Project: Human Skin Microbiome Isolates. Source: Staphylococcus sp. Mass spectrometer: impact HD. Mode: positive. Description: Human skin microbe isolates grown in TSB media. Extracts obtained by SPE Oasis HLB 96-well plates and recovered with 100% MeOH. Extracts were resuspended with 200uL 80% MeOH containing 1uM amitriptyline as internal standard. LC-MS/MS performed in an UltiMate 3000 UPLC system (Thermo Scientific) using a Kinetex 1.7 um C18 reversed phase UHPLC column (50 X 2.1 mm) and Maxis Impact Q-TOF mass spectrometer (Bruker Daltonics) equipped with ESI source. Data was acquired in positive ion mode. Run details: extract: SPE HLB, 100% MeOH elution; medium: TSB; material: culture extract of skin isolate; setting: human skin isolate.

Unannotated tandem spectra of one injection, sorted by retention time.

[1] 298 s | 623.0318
<331.944, 12>;
<393.963, 29>;
<413.971, 16>;
<415.966, 16>;
<455.983, 20>;
<475.990, 24>;
<477.986, 38>;
<540.004, 100>;
<558.015, 32>;
<623.031, 78>

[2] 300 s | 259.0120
<98.945, 12>;
<112.965, 14>;
<116.958, 7>;
<130.976, 100>;
<148.989, 83>;
<167.003, 33>;
<184.972, 7>;
<197.111, 9>;
<204.124, 5>;
<229.045, 6>

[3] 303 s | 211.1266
<70.031, 75>;
<86.067, 31>;
<98.031, 83>;
<114.065, 30>;
<138.104, 74>;
<154.051, 100>;
<155.131, 18>;
<183.130, 33>;
<194.100, 22>;
<211.127, 81>

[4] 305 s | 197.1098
<70.032, 45>;
<72.048, 25>;
<98.031, 75>;
<100.047, 19>;
<124.086, 49>;
<137.046, 18>;
<153.044, 21>;
<154.051, 100>;
<169.111, 50>;
<197.109, 39>

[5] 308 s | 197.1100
<70.032, 33>;
<72.047, 14>;
<98.031, 72>;
<100.047, 14>;
<124.086, 40>;
<141.115, 20>;
<154.051, 100>;
<155.059, 16>;
<169.112, 38>;
<197.111, 37>

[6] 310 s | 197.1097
<70.031, 45>;
<72.048, 19>;
<98.031, 88>;
<100.046, 9>;
<124.087, 41>;
<141.112, 19>;
<153.043, 21>;
<154.051, 100>;
<169.111, 37>;
<197.110, 31>

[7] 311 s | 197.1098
<70.032, 34>;
<72.048, 28>;
<98.032, 40>;
<124.087, 46>;
<141.115, 20>;
<153.044, 17>;
<154.051, 100>;
<169.111, 18>;
<195.094, 9>;
<197.110, 54>

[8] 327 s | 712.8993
<86.065, 27>;
<129.076, 16>;
<201.106, 28>;
<203.067, 17>;
<231.064, 100>;
<247.059, 17>;
<258.094, 18>;
<284.147, 16>;
<302.106, 25>;
<417.135, 33>

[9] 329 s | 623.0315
<331.943, 14>;
<393.963, 25>;
<413.970, 15>;
<415.966, 13>;
<455.982, 21>;
<475.989, 22>;
<477.985, 38>;
<540.003, 100>;
<558.015, 33>;
<623.031, 80>

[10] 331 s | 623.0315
<331.944, 12>;
<393.964, 24>;
<413.971, 15>;
<415.967, 14>;
<455.982, 21>;
<475.989, 23>;
<477.985, 39>;
<540.004, 100>;
<558.016, 35>;
<623.032, 82>

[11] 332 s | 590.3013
<244.069, 4>;
<311.284, 100>;
<312.287, 21>;
<313.294, 2>;
<324.034, 2>;
<510.344, 5>;
<547.284, 3>

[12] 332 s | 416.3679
<119.059, 4>;
<283.251, 22>;
<284.253, 4>;
<297.268, 100>;
<298.271, 17>;
<299.270, 3>;
<416.369, 11>

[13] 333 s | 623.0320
<331.944, 13>;
<393.964, 27>;
<413.970, 16>;
<415.968, 14>;
<455.982, 22>;
<475.989, 21>;
<477.985, 39>;
<540.004, 100>;
<558.015, 32>;
<623.031, 87>

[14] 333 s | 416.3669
<283.249, 31>;
<284.253, 12>;
<285.259, 3>;
<297.268, 100>;
<298.270, 30>;
<299.271, 3>;
<416.364, 7>

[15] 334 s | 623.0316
<331.944, 13>;
<393.963, 25>;
<413.971, 17>;
<415.967, 14>;
<455.982, 20>;
<475.990, 25>;
<477.986, 36>;
<540.004, 100>;
<558.015, 34>;
<623.032, 82>

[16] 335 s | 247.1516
<70.032, 7>;
<98.032, 14>;
<107.032, 8>;
<120.054, 30>;
<124.060, 100>;
<130.977, 5>;
<148.066, 18>;
<154.050, 31>;
<165.091, 7>

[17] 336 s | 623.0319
<331.944, 11>;
<393.963, 26>;
<413.971, 15>;
<415.966, 15>;
<455.983, 21>;
<475.989, 23>;
<477.985, 40>;
<540.003, 100>;
<558.014, 35>;
<623.032, 93>

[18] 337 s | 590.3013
<309.197, 6>;
<311.285, 100>;
<312.287, 22>;
<510.344, 5>

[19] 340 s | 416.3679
<88.046, 5>;
<114.065, 8>;
<132.077, 80>;
<133.079, 4>;
<150.090, 5>;
<251.034, 14>;
<297.270, 4>;
<311.284, 100>;
<312.287, 31>;
<416.367, 19>

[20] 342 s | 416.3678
<114.063, 12>;
<115.069, 4>;
<132.078, 80>;
<150.088, 6>;
<207.052, 4>;
<251.035, 11>;
<307.100, 7>;
<311.284, 100>;
<312.287, 27>;
<416.366, 28>

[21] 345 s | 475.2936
<251.033, 99>;
<252.034, 14>;
<269.040, 2>;
<307.098, 100>;
<308.101, 20>;
<363.163, 66>;
<364.167, 19>;
<381.179, 3>;
<419.230, 5>;
<420.239, 3>

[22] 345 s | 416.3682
<114.064, 16>;
<120.063, 5>;
<132.077, 73>;
<133.080, 4>;
<150.091, 7>;
<311.283, 100>;
<312.288, 28>;
<416.367, 22>

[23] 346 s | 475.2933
<225.028, 6>;
<251.032, 100>;
<252.036, 17>;
<299.050, 6>;
<307.098, 96>;
<308.103, 21>;
<309.103, 3>;
<325.110, 4>;
<363.163, 77>;
<364.168, 24>

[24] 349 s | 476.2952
<251.032, 100>;
<252.036, 11>;
<307.098, 80>;
<308.102, 13>;
<363.164, 63>;
<364.167, 11>;
<419.222, 4>;
<420.229, 8>;
<474.278, 25>;
<476.293, 87>

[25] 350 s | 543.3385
<279.140, 3>;
<283.250, 3>;
<321.173, 3>;
<322.175, 7>;
<407.235, 100>;
<408.238, 28>;
<409.239, 2>;
<487.275, 7>;
<540.535, 3>;
<543.339, 47>

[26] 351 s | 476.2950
<251.033, 100>;
<252.036, 11>;
<307.098, 71>;
<308.103, 10>;
<363.164, 48>;
<364.168, 11>;
<418.214, 7>;
<420.232, 5>;
<474.278, 41>;
<476.293, 87>

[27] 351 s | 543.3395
<256.250, 5>;
<279.145, 5>;
<311.281, 4>;
<321.168, 6>;
<322.169, 7>;
<407.234, 100>;
<408.238, 34>;
<487.275, 4>;
<499.282, 5>;
<543.339, 52>

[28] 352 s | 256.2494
<88.045, 16>;
<102.063, 11>;
<116.081, 2>;
<125.071, 2>;
<130.096, 3>;
<130.976, 2>;
<144.117, 2>;
<158.130, 2>;
<172.148, 2>;
<256.250, 100>

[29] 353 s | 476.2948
<251.032, 96>;
<252.035, 12>;
<307.098, 82>;
<308.100, 8>;
<363.164, 55>;
<364.167, 11>;
<418.219, 8>;
<420.230, 10>;
<474.279, 49>;
<476.294, 100>

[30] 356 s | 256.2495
<79.024, 3>;
<83.053, 4>;
<88.045, 8>;
<95.056, 4>;
<102.063, 12>;
<111.052, 3>;
<116.081, 6>;
<130.098, 4>;
<214.196, 4>;
<256.250, 100>

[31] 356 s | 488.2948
<149.072, 1>;
<358.149, 1>;
<363.166, 1>;
<432.230, 12>;
<433.234, 4>;
<434.244, 1>;
<488.294, 100>

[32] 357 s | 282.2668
<69.036, 69>;
<83.054, 100>;
<93.040, 66>;
<95.056, 67>;
<97.036, 54>;
<97.072, 68>;
<107.057, 62>;
<111.053, 64>;
<121.075, 69>;
<135.093, 76>

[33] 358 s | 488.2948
<150.070, 1>;
<190.105, 1>;
<264.108, 1>;
<358.162, 1>;
<363.164, 2>;
<376.163, 1>;
<432.232, 12>;
<433.235, 5>;
<434.245, 3>;
<488.294, 100>

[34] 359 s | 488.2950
<267.028, 1>;
<311.282, 1>;
<323.087, 1>;
<363.172, 1>;
<376.169, 1>;
<379.154, 1>;
<432.230, 9>;
<433.229, 3>;
<434.244, 1>;
<488.294, 100>

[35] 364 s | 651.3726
<267.108, 6>;
<279.147, 5>;
<595.310, 6>;
<596.317, 9>;
<651.373, 100>

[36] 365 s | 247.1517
<98.028, 5>;
<107.033, 8>;
<120.054, 29>;
<124.061, 100>;
<125.066, 7>;
<148.064, 30>;
<154.052, 11>;
<165.093, 7>

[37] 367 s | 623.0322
<331.944, 14>;
<393.964, 23>;
<413.971, 14>;
<415.967, 14>;
<455.983, 19>;
<475.989, 24>;
<477.986, 37>;
<540.004, 100>;
<558.015, 33>;
<623.032, 81>

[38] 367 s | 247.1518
<98.030, 5>;
<103.025, 7>;
<120.055, 24>;
<124.061, 100>;
<125.054, 6>;
<148.064, 43>;
<149.065, 7>;
<154.051, 10>;
<165.091, 16>;
<172.091, 7>

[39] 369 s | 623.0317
<331.943, 13>;
<393.963, 25>;
<413.971, 16>;
<415.966, 15>;
<455.983, 22>;
<475.990, 25>;
<477.984, 39>;
<540.004, 100>;
<558.016, 34>;
<623.032, 86>

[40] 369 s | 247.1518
<98.032, 5>;
<107.032, 8>;
<120.054, 36>;
<124.061, 100>;
<125.063, 7>;
<148.064, 25>;
<154.051, 14>;
<160.055, 4>;
<165.093, 17>;
<172.092, 5>

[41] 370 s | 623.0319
<331.944, 12>;
<393.964, 22>;
<413.970, 14>;
<415.966, 12>;
<455.983, 19>;
<475.990, 22>;
<477.985, 38>;
<540.004, 100>;
<558.015, 32>;
<623.032, 85>

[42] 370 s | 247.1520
<83.030, 6>;
<98.030, 9>;
<107.032, 8>;
<120.055, 22>;
<124.061, 100>;
<148.065, 21>;
<149.067, 4>;
<154.051, 23>;
<165.090, 7>;
<189.097, 6>

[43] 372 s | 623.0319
<331.944, 13>;
<393.963, 23>;
<413.971, 14>;
<415.968, 14>;
<455.983, 20>;
<475.990, 22>;
<477.985, 36>;
<540.004, 100>;
<558.016, 33>;
<623.032, 86>

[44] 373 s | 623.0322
<331.945, 12>;
<393.964, 24>;
<413.970, 15>;
<415.967, 13>;
<455.982, 19>;
<475.990, 21>;
<477.986, 38>;
<540.004, 100>;
<558.015, 32>;
<623.032, 86>

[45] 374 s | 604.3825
<474.239, 1>;
<492.254, 1>;
<546.295, 1>;
<547.306, 1>;
<548.318, 7>;
<549.324, 3>;
<550.321, 1>;
<602.367, 15>;
<604.381, 100>

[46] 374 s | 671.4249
<283.249, 6>;
<311.286, 5>;
<360.206, 62>;
<361.211, 16>;
<407.235, 72>;
<408.236, 16>;
<450.268, 5>;
<615.367, 3>;
<669.415, 3>;
<671.425, 100>

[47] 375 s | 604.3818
<474.239, 1>;
<475.245, 1>;
<492.254, 1>;
<546.300, 2>;
<548.318, 10>;
<549.321, 3>;
<550.324, 1>;
<602.365, 17>;
<604.382, 100>

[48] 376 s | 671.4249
<283.251, 5>;
<311.286, 4>;
<360.206, 80>;
<361.211, 15>;
<407.235, 80>;
<408.238, 20>;
<449.259, 5>;
<450.263, 5>;
<615.361, 4>;
<671.424, 100>

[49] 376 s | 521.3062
<465.239, 8>;
<467.252, 5>;
<519.260, 14>;
<521.306, 100>

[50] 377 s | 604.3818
<474.243, 1>;
<492.249, 1>;
<546.301, 4>;
<547.303, 2>;
<548.318, 10>;
<549.321, 3>;
<602.366, 35>;
<604.381, 100>

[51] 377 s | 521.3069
<465.241, 9>;
<466.242, 5>;
<467.252, 5>;
<518.332, 5>;
<519.256, 10>;
<521.306, 100>

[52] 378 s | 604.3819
<474.244, 1>;
<546.303, 7>;
<547.303, 2>;
<548.317, 10>;
<549.318, 3>;
<602.366, 55>;
<604.381, 100>

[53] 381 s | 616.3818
<331.943, 3>;
<393.963, 4>;
<455.983, 4>;
<475.988, 4>;
<477.985, 5>;
<540.003, 17>;
<558.015, 5>;
<560.317, 11>;
<561.320, 4>;
<616.381, 100>

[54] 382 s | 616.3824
<331.946, 2>;
<393.964, 3>;
<415.967, 2>;
<455.981, 3>;
<477.986, 5>;
<540.003, 13>;
<558.016, 4>;
<560.320, 9>;
<561.321, 4>;
<616.382, 100>

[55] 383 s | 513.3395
<161.038, 50>;
<163.053, 61>;
<179.051, 31>;
<181.029, 100>;
<181.066, 22>;
<207.048, 78>;
<209.063, 32>;
<225.060, 41>;
<235.044, 48>;
<253.056, 37>

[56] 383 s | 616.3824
<393.966, 5>;
<413.970, 4>;
<455.984, 3>;
<475.989, 4>;
<477.984, 6>;
<540.005, 17>;
<558.014, 6>;
<560.318, 11>;
<561.321, 3>;
<616.382, 100>

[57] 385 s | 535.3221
<279.146, 1>;
<282.266, 2>;
<311.287, 1>;
<355.059, 1>;
<405.182, 1>;
<479.259, 11>;
<480.259, 2>;
<481.267, 1>;
<533.350, 1>;
<535.322, 100>

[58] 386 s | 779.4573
<523.471, 15>;
<524.482, 2>;
<723.389, 3>;
<724.403, 2>;
<779.459, 100>

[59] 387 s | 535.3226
<256.250, 3>;
<282.266, 5>;
<405.172, 2>;
<479.257, 12>;
<480.260, 6>;
<535.322, 100>

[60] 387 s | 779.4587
<83.052, 2>;
<299.254, 2>;
<523.470, 22>;
<524.473, 4>;
<723.400, 3>;
<779.459, 100>

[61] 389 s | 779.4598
<111.087, 4>;
<443.181, 5>;
<523.470, 59>;
<524.471, 10>;
<525.477, 4>;
<723.400, 3>;
<724.392, 3>;
<777.410, 4>;
<779.458, 100>

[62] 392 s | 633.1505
<223.048, 10>;
<284.995, 8>;
<286.997, 6>;
<299.049, 11>;
<300.051, 5>;
<301.047, 5>;
<355.059, 16>;
<356.060, 10>;
<357.058, 18>;
<633.149, 100>

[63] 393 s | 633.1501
<223.048, 9>;
<225.026, 11>;
<284.997, 9>;
<299.049, 8>;
<301.050, 8>;
<355.060, 11>;
<356.063, 7>;
<357.057, 20>;
<358.058, 6>;
<633.149, 100>

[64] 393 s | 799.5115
<279.145, 12>;
<283.008, 7>;
<407.235, 29>;
<408.239, 6>;
<488.294, 19>;
<489.294, 7>;
<523.468, 5>;
<663.411, 15>;
<664.410, 5>;
<799.512, 100>

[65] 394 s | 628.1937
<223.047, 40>;
<225.028, 30>;
<284.997, 42>;
<299.050, 50>;
<300.052, 16>;
<355.061, 100>;
<356.062, 32>;
<357.059, 20>;
<359.020, 25>;
<371.093, 18>

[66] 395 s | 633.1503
<223.048, 13>;
<284.999, 8>;
<286.996, 8>;
<299.051, 15>;
<301.050, 11>;
<355.061, 13>;
<356.061, 11>;
<357.059, 22>;
<358.061, 8>;
<633.150, 100>

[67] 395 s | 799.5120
<219.105, 4>;
<279.143, 9>;
<283.005, 5>;
<407.236, 35>;
<408.236, 8>;
<488.294, 26>;
<489.295, 10>;
<663.411, 14>;
<664.412, 6>;
<799.512, 100>

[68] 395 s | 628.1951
<223.047, 53>;
<225.027, 37>;
<266.985, 16>;
<284.996, 37>;
<299.051, 55>;
<300.053, 15>;
<355.061, 100>;
<356.061, 34>;
<359.022, 27>;
<371.092, 20>

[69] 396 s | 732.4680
<602.330, 1>;
<620.340, 1>;
<674.390, 2>;
<676.404, 7>;
<677.406, 3>;
<678.407, 1>;
<730.452, 28>;
<732.468, 100>

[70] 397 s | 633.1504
<223.047, 19>;
<225.042, 15>;
<284.995, 16>;
<300.051, 14>;
<301.049, 17>;
<355.060, 19>;
<356.062, 22>;
<357.060, 42>;
<359.022, 15>;
<633.152, 100>

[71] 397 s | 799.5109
<151.051, 9>;
<279.147, 9>;
<407.235, 58>;
<408.240, 11>;
<488.294, 44>;
<489.297, 15>;
<523.471, 8>;
<577.348, 9>;
<663.404, 21>;
<799.510, 100>

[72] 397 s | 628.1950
<203.052, 19>;
<223.048, 63>;
<225.026, 32>;
<284.997, 36>;
<299.049, 48>;
<300.053, 26>;
<355.061, 100>;
<356.060, 46>;
<359.020, 24>;
<625.036, 33>

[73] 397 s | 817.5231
<645.406, 1>;
<646.423, 1>;
<651.407, 1>;
<761.456, 4>;
<763.485, 1>;
<813.511, 1>;
<814.520, 1>;
<817.523, 100>

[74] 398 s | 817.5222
<407.241, 2>;
<645.407, 3>;
<646.407, 1>;
<651.408, 1>;
<761.452, 4>;
<814.542, 3>;
<815.523, 2>;
<817.523, 100>

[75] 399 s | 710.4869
<284.117, 78>;
<286.131, 46>;
<302.129, 60>;
<330.125, 100>;
<348.136, 76>;
<358.192, 33>;
<374.116, 65>;
<376.131, 87>;
<386.189, 70>;
<394.146, 32>

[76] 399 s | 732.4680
<279.146, 3>;
<674.385, 5>;
<675.395, 2>;
<676.406, 8>;
<677.409, 3>;
<730.452, 76>;
<732.467, 100>

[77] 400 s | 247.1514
<83.028, 4>;
<98.031, 5>;
<107.032, 7>;
<120.054, 11>;
<124.061, 100>;
<125.064, 5>;
<148.063, 30>;
<153.042, 4>;
<154.051, 10>;
<165.091, 6>

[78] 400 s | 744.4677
<194.985, 1>;
<575.464, 1>;
<614.330, 1>;
<622.030, 1>;
<632.347, 1>;
<688.406, 6>;
<689.402, 2>;
<690.420, 2>;
<691.422, 1>;
<744.468, 100>

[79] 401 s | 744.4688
<194.984, 1>;
<614.333, 1>;
<615.327, 1>;
<632.338, 1>;
<688.407, 5>;
<689.405, 2>;
<690.420, 1>;
<691.419, 1>;
<744.469, 100>

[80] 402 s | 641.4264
<215.052, 54>;
<219.049, 70>;
<233.065, 74>;
<235.082, 41>;
<261.061, 71>;
<263.079, 71>;
<279.073, 80>;
<289.132, 61>;
<307.070, 100>;
<317.127, 97>

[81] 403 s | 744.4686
<194.984, 2>;
<298.134, 1>;
<614.329, 1>;
<632.336, 1>;
<688.403, 5>;
<689.411, 2>;
<690.415, 2>;
<691.420, 1>;
<744.468, 100>

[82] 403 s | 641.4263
<215.053, 66>;
<219.049, 75>;
<233.065, 96>;
<261.062, 100>;
<263.077, 96>;
<275.115, 45>;
<279.074, 74>;
<289.131, 94>;
<307.070, 79>;
<317.128, 89>

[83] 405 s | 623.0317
<331.943, 13>;
<393.963, 23>;
<413.971, 15>;
<415.967, 13>;
<455.983, 19>;
<475.989, 22>;
<477.985, 39>;
<540.004, 100>;
<558.015, 32>;
<623.031, 94>

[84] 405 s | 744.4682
<194.984, 5>;
<261.135, 1>;
<341.256, 1>;
<407.235, 1>;
<575.472, 2>;
<688.405, 8>;
<689.406, 3>;
<690.414, 2>;
<691.425, 1>;
<744.468, 100>

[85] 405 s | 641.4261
<215.053, 89>;
<219.049, 44>;
<233.065, 72>;
<243.050, 36>;
<261.062, 61>;
<263.078, 45>;
<279.074, 42>;
<289.132, 100>;
<307.069, 62>;
<317.128, 94>

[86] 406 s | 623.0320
<331.943, 12>;
<393.964, 25>;
<413.971, 14>;
<415.967, 14>;
<455.983, 18>;
<475.990, 22>;
<477.985, 35>;
<540.004, 100>;
<558.014, 33>;
<623.032, 92>

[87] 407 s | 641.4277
<187.057, 32>;
<215.053, 62>;
<233.064, 42>;
<243.050, 27>;
<261.063, 36>;
<261.135, 21>;
<289.131, 100>;
<317.127, 67>;
<363.207, 22>;
<391.206, 25>

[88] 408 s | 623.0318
<331.943, 12>;
<393.964, 21>;
<413.970, 13>;
<415.967, 14>;
<455.983, 16>;
<475.989, 23>;
<477.985, 37>;
<540.004, 100>;
<558.014, 31>;
<623.031, 84>

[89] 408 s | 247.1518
<83.028, 4>;
<98.032, 6>;
<103.026, 3>;
<107.032, 7>;
<120.056, 9>;
<124.061, 100>;
<125.062, 7>;
<148.063, 19>;
<154.051, 10>;
<165.092, 4>

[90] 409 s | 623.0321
<331.944, 12>;
<393.963, 24>;
<413.970, 14>;
<415.967, 14>;
<455.982, 20>;
<475.991, 21>;
<477.985, 37>;
<540.003, 100>;
<558.015, 33>;
<623.031, 88>

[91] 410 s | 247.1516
<83.029, 4>;
<107.033, 6>;
<120.054, 9>;
<124.061, 100>;
<125.065, 2>;
<148.064, 18>;
<153.042, 3>;
<154.052, 10>;
<165.091, 9>;
<189.091, 2>

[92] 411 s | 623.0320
<331.946, 11>;
<393.964, 20>;
<413.971, 14>;
<415.967, 12>;
<455.983, 19>;
<475.989, 23>;
<477.986, 39>;
<540.004, 100>;
<558.016, 33>;
<623.032, 90>

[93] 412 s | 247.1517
<83.030, 4>;
<98.030, 2>;
<107.032, 7>;
<120.054, 11>;
<124.061, 100>;
<125.065, 3>;
<148.063, 25>;
<149.072, 2>;
<154.052, 9>;
<165.092, 7>

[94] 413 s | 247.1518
<83.029, 3>;
<98.030, 2>;
<107.032, 6>;
<120.055, 11>;
<124.061, 100>;
<125.063, 4>;
<148.064, 23>;
<154.051, 8>;
<165.092, 9>;
<172.092, 2>

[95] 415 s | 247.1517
<70.033, 4>;
<83.029, 5>;
<107.033, 11>;
<120.054, 7>;
<124.061, 100>;
<125.064, 6>;
<148.064, 36>;
<154.051, 6>;
<165.092, 6>

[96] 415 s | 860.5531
<802.480, 1>;
<804.491, 3>;
<805.498, 1>;
<806.495, 1>;
<858.189, 1>;
<858.538, 32>;
<860.553, 100>

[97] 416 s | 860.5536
<802.473, 1>;
<804.498, 4>;
<805.498, 1>;
<857.195, 1>;
<858.191, 1>;
<858.537, 40>;
<860.554, 100>

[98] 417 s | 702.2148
<194.983, 30>;
<223.047, 39>;
<225.027, 22>;
<284.996, 33>;
<299.051, 55>;
<355.061, 100>;
<356.062, 29>;
<357.059, 22>;
<359.021, 46>;
<429.082, 24>

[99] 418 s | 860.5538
<415.171, 2>;
<565.513, 4>;
<802.482, 3>;
<804.489, 4>;
<857.188, 6>;
<858.189, 4>;
<858.539, 69>;
<860.555, 100>

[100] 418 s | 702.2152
<194.983, 100>;
<223.047, 28>;
<225.027, 23>;
<284.996, 32>;
<299.049, 28>;
<355.060, 53>;
<357.063, 13>;
<359.018, 22>;
<429.084, 19>;
<509.455, 20>
